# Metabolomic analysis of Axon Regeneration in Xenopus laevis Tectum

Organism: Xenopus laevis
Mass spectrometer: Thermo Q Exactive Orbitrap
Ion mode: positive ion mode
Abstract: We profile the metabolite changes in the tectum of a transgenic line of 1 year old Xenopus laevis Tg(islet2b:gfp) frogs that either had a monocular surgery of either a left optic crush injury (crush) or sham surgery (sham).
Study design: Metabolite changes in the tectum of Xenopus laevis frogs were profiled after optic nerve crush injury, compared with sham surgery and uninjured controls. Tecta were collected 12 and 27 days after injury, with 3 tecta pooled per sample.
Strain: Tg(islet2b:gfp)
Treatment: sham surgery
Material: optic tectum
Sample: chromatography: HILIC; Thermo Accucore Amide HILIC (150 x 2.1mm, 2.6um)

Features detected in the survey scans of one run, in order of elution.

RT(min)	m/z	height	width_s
4.60	110.0601	5.0e4	24
4.60	112.1120	4.5e4	25
4.62	124.0755	2.7e5	17
4.62	302.1951	2.3e5	14
4.62	207.1121	2.3e5	12
4.62	196.1438	1.8e5	18
4.62	336.2731	1.7e5	13
4.62	402.2319	1.0e5	7
4.62	490.2841	9.1e4	15
4.62	244.0920	8.0e4	14
4.62	363.1611	6.3e4	5
4.62	132.1380	5.2e4	18
4.62	150.0770	4.6e4	7
4.62	804.5505	3.5e4	8
4.63	110.0965	9.4e4	31
4.63	134.0728	5.3e4	12
4.63	534.3102	5.1e4	10
4.63	165.1117	3.6e4	14
4.63	326.2524	3.1e4	9
4.65	284.0979	8.2e4	10
4.65	103.5145	5.1e4	13
4.67	124.1119	1.9e5	112
4.67	88.0953	1.1e5	61
4.67	131.1176	7.9e4	17
4.67	126.0911	7.2e4	41
4.67	83.0532	6.7e4	21
4.67	244.1899	3.7e4	13
4.67	235.1532	3.4e4	9
4.69	124.0966	2.2e5	162
4.69	252.1796	7.8e4	90
4.69	136.0753	5.8e4	37
4.69	162.1119	4.5e4	7
4.70	87.7123	7.6e4	7
4.72	87.7091	6.2e4	27
4.72	306.2263	3.4e4	5
4.76	134.0808	2.7e5	15
4.76	103.0585	1.0e5	10
4.77	108.0808	1.2e5	74
4.77	223.1726	8.3e4	115
4.77	266.1951	7.0e4	19
4.77	200.1639	4.5e4	9
4.79	76.0761	8.4e4	43
4.79	140.1066	7.6e4	12
4.79	140.1429	5.0e4	26
4.81	245.1797	3.0e5	13
4.83	635.1822	3.2e4	8
4.84	112.0757	1.4e5	79
4.86	253.2113	2.9e5	8
4.86	300.2006	9.6e4	15
4.86	344.2266	8.3e4	14
4.86	87.7145	7.2e4	10
4.86	789.4041	6.8e4	20
4.86	789.4410	6.5e4	19
4.86	350.3249	4.4e4	8
4.88	181.0278	2.9e5	13
4.88	120.0806	2.5e5	13
4.88	168.1225	2.2e5	74
4.88	148.1327	1.9e5	21
4.88	196.2053	1.7e5	35
4.88	222.0542	1.6e5	20
4.88	227.0331	1.1e5	7
4.88	192.1224	1.1e5	5
4.88	87.7124	1.1e5	9
4.88	291.2154	7.6e4	20
4.88	220.2053	7.3e4	16
4.88	87.7137	6.1e4	28
4.88	294.2264	5.9e4	29
4.88	128.0703	5.8e4	10
4.88	212.1372	5.7e4	13
4.88	81.0533	3.4e4	7
4.90	148.1135	3.8e5	7
4.90	120.1018	3.8e5	19
4.90	496.3379	2.0e5	13
4.90	278.0661	1.8e5	4
4.90	207.1121	1.5e5	10
4.90	168.1126	1.3e5	13
4.90	199.9984	1.3e5	16
4.90	147.1172	1.2e5	10
4.90	87.7113	1.1e5	9
4.90	203.9949	1.0e5	20
4.90	220.1173	9.0e4	20
4.90	258.1690	9.0e4	12
4.90	254.1589	8.8e4	10
4.90	261.1299	8.7e4	12
4.90	208.0386	8.5e4	7
4.90	337.1450	8.5e4	20
4.90	164.1277	8.2e4	21
4.90	257.3022	7.5e4	21
4.90	128.1067	6.8e4	14
4.90	153.1017	6.2e4	7
4.90	100.0759	6.1e4	26
4.90	174.1118	5.7e4	20
4.90	502.2908	5.5e4	8
4.90	206.0820	5.5e4	13
4.90	234.1327	5.1e4	26
4.91	83.0685	7.5e4	9
4.91	87.7158	6.7e4	13
4.93	107.1146	1.1e5	19
4.93	104.7045	6.6e4	21
4.93	309.2453	6.1e4	37
